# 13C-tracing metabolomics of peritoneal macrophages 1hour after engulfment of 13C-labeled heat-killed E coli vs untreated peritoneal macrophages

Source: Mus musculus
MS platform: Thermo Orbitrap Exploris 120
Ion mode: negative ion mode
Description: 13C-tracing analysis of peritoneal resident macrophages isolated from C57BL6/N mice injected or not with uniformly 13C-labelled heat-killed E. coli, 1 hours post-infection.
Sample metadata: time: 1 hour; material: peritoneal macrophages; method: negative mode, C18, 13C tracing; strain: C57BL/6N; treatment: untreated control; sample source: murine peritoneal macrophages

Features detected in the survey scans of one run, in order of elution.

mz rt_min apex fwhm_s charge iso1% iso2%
121.030 1.84 3.5e5 7 - - -
327.164 1.84 3.5e5 2 - - -
331.213 1.84 2.0e5 3 - - -
430.180 1.84 1.7e5 1 - - -
494.224 1.84 1.5e5 3 - - -
342.164 1.84 1.2e5 4 - - -
517.229 1.84 1.1e5 5 - - -
505.229 1.84 9.5e4 2 - - -
299.113 1.85 7.0e5 6 1 17 -
289.166 1.85 3.7e5 9 - - -
503.286 1.85 3.3e5 3 - - -
235.098 1.85 3.2e5 3 - - -
225.077 1.85 3.0e5 7 - - -
137.061 1.85 2.0e5 6 - - -
401.145 1.85 1.7e5 7 - - -
181.123 1.85 1.2e5 2 - - -
421.163 1.85 1.2e5 4 - - -
427.161 1.85 9.7e4 3 - - -
363.202 1.85 6.5e5 4 - - -
489.234 1.85 2.8e5 6 - - -
265.108 1.85 1.9e5 7 - - -
559.276 1.85 1.8e5 5 - - -
420.151 1.85 1.7e5 6 - - -
269.122 1.85 1.6e5 1 - - -
418.180 1.85 1.1e5 5 - - -
327.145 1.86 8.2e5 6 - - -
297.135 1.86 8.0e5 7 1 18 -
341.161 1.86 6.2e5 9 - - -
339.145 1.86 4.6e5 7 - - -
189.150 1.86 2.2e5 2 - - -
293.143 1.86 2.0e5 1 - - -
448.182 1.86 1.9e5 5 - - -
209.118 1.86 1.8e5 3 - - -
402.185 1.86 1.7e5 6 - - -
561.328 1.86 1.1e5 1 - - -
517.302 1.86 8.8e4 3 - - -
112.986 1.86 8.9e5 12 - - -
371.171 1.86 7.6e5 11 1 23 -
165.041 1.86 6.7e5 2 - - -
375.239 1.86 5.4e5 3 1 24 -
320.190 1.86 5.0e5 2 - - -
433.244 1.86 4.2e5 4 - - -
314.169 1.86 2.1e5 2 - - -
341.124 1.86 1.9e5 8 - - -
225.062 1.86 1.6e5 1 - - -
349.142 1.86 1.5e5 2 - - -
504.209 1.86 1.1e5 2 - - -
503.213 1.86 1.0e5 4 - - -
287.150 1.87 9.2e5 4 1 21 -
295.137 1.87 7.5e5 2 - - -
417.177 1.87 6.0e5 6 - - -
146.966 1.87 3.2e5 6 - - -
201.906 1.87 2.2e5 4 - - -
434.167 1.87 2.0e5 6 - - -
142.020 1.87 1.4e5 9 - - -
431.192 1.87 8.1e5 4 - - -
369.156 1.87 4.0e5 8 - - -
341.179 1.87 3.5e5 2 - - -
383.171 1.87 2.6e5 5 - - -
309.134 1.87 2.6e5 7 - - -
267.160 1.87 2.4e5 2 - - -
245.176 1.87 2.1e5 6 - - -
361.223 1.87 2.0e5 7 - - -
491.286 1.87 1.8e5 3 - - -
407.184 1.87 1.2e5 1 - - -
421.244 1.87 1.2e5 5 - - -
100.934 1.87 1.2e5 13 - - -
363.122 1.87 1.2e5 3 - - -
432.151 1.87 1.0e5 2 - - -
533.297 1.87 9.9e4 2 - - -
227.129 1.87 8.7e5 4 1 15 -
385.187 1.87 6.2e5 8 - - -
419.229 1.87 3.5e5 10 - - -
355.140 1.87 3.1e5 8 - - -
503.250 1.87 2.5e5 14 - - -
183.066 1.87 2.3e5 5 - - -
415.161 1.87 2.1e5 9 - - -
434.203 1.87 1.9e5 2 - - -
419.151 1.87 1.8e5 3 - - -
407.148 1.87 1.7e5 3 - - -
223.098 1.87 1.6e5 8 - - -
446.211 1.87 1.4e5 7 - - -
66.010 1.87 1.3e5 75 - - -
273.207 1.87 1.2e5 1 - - -
533.260 1.87 1.1e5 6 - - -
351.122 1.87 1.1e5 8 - - -
371.208 1.88 9.1e5 3 1 24 -
285.207 1.88 4.0e5 2 - - -
399.166 1.88 3.5e5 9 - - -
385.150 1.88 3.4e5 7 - - -
253.093 1.88 3.0e5 8 - - -
475.219 1.88 2.9e5 8 - - -
374.190 1.88 2.9e5 4 - - -
547.240 1.88 2.0e5 1 - - -
506.990 1.88 1.8e5 1 - - -
223.028 1.88 1.6e5 2 - - -
371.244 1.88 1.2e5 1 - - -
462.198 1.88 1.2e5 4 - - -
429.213 1.88 7.3e5 9 - - -
269.140 1.88 4.9e5 11 - - -
359.066 1.88 4.6e5 8 - - -
487.255 1.88 3.9e5 8 - - -
534.984 1.88 3.0e5 1 - - -
573.292 1.88 2.9e5 2 - - -
345.050 1.88 2.8e5 8 - - -
682.256 1.88 2.7e5 1 - - -
433.281 1.88 2.6e5 2 - - -
256.192 1.88 2.5e5 2 - - -
325.129 1.88 2.5e5 9 - - -
515.214 1.88 2.4e5 2 - - -
517.266 1.88 2.3e5 16 - - -
470.261 1.88 2.2e5 5 - - -
313.115 1.88 2.1e5 9 - - -
68.807 1.88 1.8e5 1 - - -
492.209 1.88 1.8e5 5 - - -
431.265 1.88 1.6e5 5 - - -
379.197 1.88 1.5e5 5 - - -
443.242 1.88 1.5e5 2 - - -
284.122 1.88 1.4e5 2 - - -
483.224 1.88 1.2e5 3 - - -
505.266 1.88 1.2e5 7 - - -
395.171 1.88 1.2e5 3 - - -
161.100 1.89 8.3e5 10 - - -
429.249 1.89 4.7e5 4 1 33 -
144.045 1.89 3.1e5 2 - - -
247.191 1.89 2.9e5 2 - - -
182.989 1.89 2.4e5 5 - - -
405.177 1.89 2.4e5 4 - - -
473.203 1.89 2.0e5 11 - - -
344.180 1.89 1.4e5 4 - - -
160.038 1.89 1.4e5 3 - - -
492.245 1.89 1.4e5 1 - - -
580.362 1.89 1.3e5 1 - - -
469.208 1.89 1.2e5 3 - - -
169.087 1.89 7.5e5 8 - - -
419.192 1.89 4.2e5 8 - - -
281.103 1.89 3.0e5 5 - - -
160.936 1.89 2.4e5 14 - - -
501.234 1.89 2.2e5 15 - - -
582.378 1.89 1.4e5 5 - - -
357.192 1.90 8.4e5 9 - - -
365.140 1.90 7.1e5 2 - - -
303.181 1.90 4.7e5 6 - - -
283.104 1.90 4.0e5 7 - - -
138.020 1.90 3.8e5 4 - - -
263.129 1.90 2.9e5 2 - - -
457.208 1.90 2.9e5 12 - - -
418.217 1.90 2.7e5 7 - - -
329.288 1.90 2.0e5 4 - - -
363.239 1.90 1.7e5 2 - - -
543.281 1.90 1.3e5 3 - - -
355.195 1.90 1.3e5 3 - - -
444.232 1.90 1.2e5 2 - - -
229.108 1.90 8.1e5 2 - - -
563.308 1.90 8.1e5 1 - - -
222.121 1.90 7.5e5 9 1 17 -
617.295 1.90 7.0e5 1 - - -
585.290 1.90 5.5e5 1 - - -
266.147 1.90 4.9e5 2 - - -
211.098 1.90 4.2e5 10 - - -
475.255 1.90 3.2e5 7 - - -
395.084 1.90 2.1e5 1 - - -
347.151 1.90 2.1e5 1 - - -
337.166 1.90 2.1e5 2 - - -
155.002 1.90 1.9e5 10 - - -
117.056 1.90 1.9e5 9 - - -
156.991 1.90 1.7e5 8 - - -
477.234 1.90 1.7e5 7 - - -
342.164 1.90 1.6e5 3 - - -
441.177 1.90 1.5e5 4 - - -
359.207 1.91 5.5e5 5 - - -
587.308 1.91 4.4e5 2 1 43 -
485.239 1.91 3.1e5 7 - - -
382.131 1.91 2.8e5 2 - - -
515.250 1.91 2.4e5 15 - - -
649.330 1.91 2.1e5 1 - - -
316.779 1.91 1.9e5 2 - - -
499.219 1.91 1.5e5 6 - - -
238.098 1.91 1.2e5 2 - - -
459.224 1.91 6.8e5 11 1 22 -
325.166 1.91 6.2e5 5 - - -
681.334 1.91 2.7e5 1 - - -
531.281 1.91 2.1e5 15 - - -
513.234 1.91 1.8e5 2 - - -
307.194 1.91 1.4e5 2 - - -
126.965 1.92 9.2e5 29 - - -
355.176 1.92 5.5e5 8 - - -
281.139 1.92 3.4e5 6 - - -
471.224 1.92 3.0e5 7 - - -
577.324 1.92 2.8e5 2 - - -
545.297 1.92 2.1e5 4 - - -
367.176 1.92 1.9e5 5 - - -
261.984 1.92 1.7e5 3 - - -
386.190 1.92 1.6e5 6 - - -
163.076 1.92 1.5e5 2 - - -
211.134 1.92 3.9e5 7 - - -
209.155 1.92 3.5e5 2 - - -
631.311 1.92 3.5e5 1 - - -
275.169 1.92 3.5e5 1 - - -
321.174 1.92 2.8e5 2 - - -
